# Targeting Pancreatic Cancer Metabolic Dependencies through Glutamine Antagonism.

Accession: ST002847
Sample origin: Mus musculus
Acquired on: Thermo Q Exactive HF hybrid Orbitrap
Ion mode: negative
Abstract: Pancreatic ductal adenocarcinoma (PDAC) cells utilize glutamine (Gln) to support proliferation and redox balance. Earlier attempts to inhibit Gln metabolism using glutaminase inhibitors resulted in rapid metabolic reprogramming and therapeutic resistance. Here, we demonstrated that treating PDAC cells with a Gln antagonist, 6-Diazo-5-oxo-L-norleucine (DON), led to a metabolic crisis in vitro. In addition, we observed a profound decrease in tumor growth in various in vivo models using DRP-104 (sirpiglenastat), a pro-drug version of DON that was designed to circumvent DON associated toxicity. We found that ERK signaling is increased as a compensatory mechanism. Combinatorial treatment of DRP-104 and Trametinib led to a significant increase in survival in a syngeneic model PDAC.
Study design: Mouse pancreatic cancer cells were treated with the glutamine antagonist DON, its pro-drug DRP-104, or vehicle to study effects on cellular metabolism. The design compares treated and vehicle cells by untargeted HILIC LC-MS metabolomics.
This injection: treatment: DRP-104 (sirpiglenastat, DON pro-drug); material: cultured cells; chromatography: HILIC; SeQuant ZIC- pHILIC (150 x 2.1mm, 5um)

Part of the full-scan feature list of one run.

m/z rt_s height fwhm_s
318.9481 589 2.8e4 30
129.0121 590 9.6e4 36
121.8730 590 2.7e4 6
111.0186 592 1.4e5 15
171.0761 592 4.6e4 13
121.8279 592 3.0e4 22
201.0758 592 2.9e4 41
127.9824 593 1.3e5 19
94.9624 593 1.2e5 27
134.9999 593 3.3e4 16
171.0769 594 4.9e4 12
128.0349 595 1.3e5 22
94.9960 595 1.2e5 17
166.0915 595 7.4e4 13
172.9976 595 4.3e4 13
121.8496 595 3.4e4 14
76.9809 595 3.2e4 16
121.8714 595 3.1e4 7
162.9589 597 3.2e4 43
121.8725 597 3.1e4 13
77.9956 597 2.9e4 12
174.9537 598 6.0e4 43
82.9529 598 4.0e4 63
77.9683 598 3.8e4 40
137.1030 598 3.3e4 55
185.0810 598 3.2e4 35
94.9964 600 1.1e5 12
128.0357 600 1.1e5 18
166.0929 600 6.1e4 19
91.0369 600 3.5e4 19
121.8507 600 3.4e4 11
383.1128 601 1.2e5 14
283.0288 601 7.2e4 19
77.9957 601 2.9e4 11
367.1038 602 8.6e4 14
78.9657 602 3.0e4 91
267.0242 602 2.7e4 9
167.0204 602 2.6e4 14
71.0126 603 1.1e5 16
361.0058 603 5.7e4 18
113.0230 603 5.6e4 22
155.9454 603 3.2e4 44
127.9828 605 1.3e5 21
344.1006 605 1.1e5 12
210.9450 605 8.9e4 7
121.8507 605 4.7e4 26
121.8747 605 3.3e4 10
76.9566 605 3.3e4 23
157.0497 605 2.9e4 37
173.0446 605 2.8e4 77
121.0282 606 1.0e5 86
242.0507 606 4.6e4 17
77.9961 606 3.2e4 13
77.9741 606 2.8e4 5
201.0870 606 2.8e4 14
167.0198 606 2.8e4 14
338.0028 607 9.2e4 14
346.0547 609 1.5e5 15
305.0438 609 1.4e5 35
232.9821 609 6.9e4 11
166.0148 609 6.5e4 21
384.9648 609 2.9e4 10
145.0605 610 7.2e4 8
179.0554 610 3.6e4 17
121.8302 610 3.3e4 6
172.9154 611 4.3e4 40
187.0600 611 3.6e4 49
96.9760 612 1.2e5 87
94.9623 612 1.1e5 5
211.0549 612 7.6e4 13
232.0928 612 3.9e4 32
121.0281 614 1.0e5 17
127.9820 614 4.7e4 11
77.9937 614 3.0e4 5
166.9741 615 5.5e4 11
210.9467 615 3.8e4 5
408.1608 615 3.7e4 28
121.8492 615 3.7e4 10
155.9462 615 3.5e4 41
77.9692 615 3.2e4 10
91.0055 615 3.1e4 27
77.9720 615 3.0e4 5
172.9168 615 2.6e4 8
78.9578 616 7.4e4 14
199.0002 616 4.7e4 11
194.9388 616 4.5e4 44
369.1195 616 4.3e4 11
94.9964 617 1.2e5 6
214.8317 617 7.2e4 13
212.8336 617 6.5e4 16
181.0252 617 4.0e4 10
77.9725 617 3.7e4 18
116.9333 617 3.6e4 18
77.9683 617 3.5e4 11
223.7972 619 8.1e4 11
221.7994 619 5.9e4 11
223.0269 619 3.3e4 22
123.8754 619 3.2e4 15
121.8510 620 4.4e4 6
225.7948 620 4.4e4 10
127.8959 621 1.2e5 12
94.9959 621 1.2e5 8
85.0282 621 8.9e4 26
243.0452 621 5.3e4 10
91.0364 621 4.1e4 24
77.9949 621 3.6e4 7
181.1154 623 1.6e5 16
89.0414 623 5.8e4 32
121.8274 623 4.5e4 12
121.8715 623 4.4e4 16
163.0603 623 3.3e4 15
224.0117 625 3.4e4 11
261.0114 625 2.8e4 8
216.9913 626 1.9e5 21
115.0023 626 1.2e5 18
239.0293 626 6.8e4 8
134.8924 626 6.2e4 8
77.9963 626 2.9e4 5
181.0263 627 1.3e5 19
167.8355 627 8.7e4 14
96.9759 627 5.9e4 16
291.0646 627 5.7e4 10
199.8042 627 4.6e4 9
399.1298 627 3.5e4 12
229.0707 627 2.8e4 136
78.0068 627 2.7e4 16
134.8932 628 1.5e5 9
169.8330 628 9.7e4 14
94.9623 628 8.6e4 24
77.9730 628 5.7e4 15
171.8303 628 4.6e4 12
166.0139 628 4.6e4 29
487.4029 628 3.2e4 18
164.8347 628 2.6e4 9
290.0871 630 1.7e5 10
209.0657 630 1.4e5 14
197.8070 630 7.4e4 15
260.9970 630 5.4e4 7
262.9950 630 4.9e4 7
326.0638 630 4.9e4 8
181.0251 630 4.8e4 9
189.0757 630 3.9e4 21
215.0551 630 3.6e4 146
77.9832 630 3.3e4 12
170.8326 630 2.8e4 17
303.0646 630 2.7e4 11
119.0335 631 7.4e4 30
136.8903 631 7.2e4 8
121.8278 631 6.1e4 16
132.8941 631 6.1e4 14
285.1314 631 6.0e4 7
77.9722 631 5.9e4 14
210.9859 631 4.1e4 7
110.9743 631 3.9e4 22
195.9992 631 3.5e4 6
168.0491 631 3.1e4 10
77.9612 631 2.9e4 9
358.1239 631 2.8e4 8
254.8812 631 2.7e4 7
266.8030 631 2.6e4 9
207.0674 633 1.4e5 10
267.0339 633 1.4e5 11
161.0559 633 7.9e4 9
121.8511 633 7.2e4 10
212.9274 633 7.1e4 10
259.1036 633 6.8e4 11
239.0763 633 6.2e4 29
371.0066 633 6.2e4 13
418.1108 633 6.2e4 25
304.0148 633 5.3e4 14
362.0251 633 4.6e4 11
125.8988 633 4.4e4 9
249.0234 633 4.3e4 8
270.7968 633 3.7e4 10
202.0822 633 3.7e4 10
266.0375 633 3.7e4 10
286.0438 633 3.4e4 13
268.7999 633 3.2e4 13
167.0573 633 3.1e4 7
206.0710 633 3.0e4 7
188.0670 633 3.0e4 9
277.0500 634 1.4e5 27
175.0714 634 9.2e4 11
313.0391 634 8.5e4 9
406.9007 634 8.5e4 11
211.9302 634 8.0e4 13
331.0705 634 6.8e4 11
174.9460 634 6.3e4 13
77.9935 634 5.7e4 28
131.0449 634 5.6e4 10
277.9303 634 5.3e4 13
371.0083 634 5.0e4 13
232.0929 634 4.7e4 13
344.1088 634 4.7e4 13
121.8253 634 4.2e4 13
77.9839 634 3.8e4 21
228.0981 634 3.8e4 9
370.0109 634 3.3e4 7
288.1188 634 3.2e4 9
412.0706 634 3.1e4 7
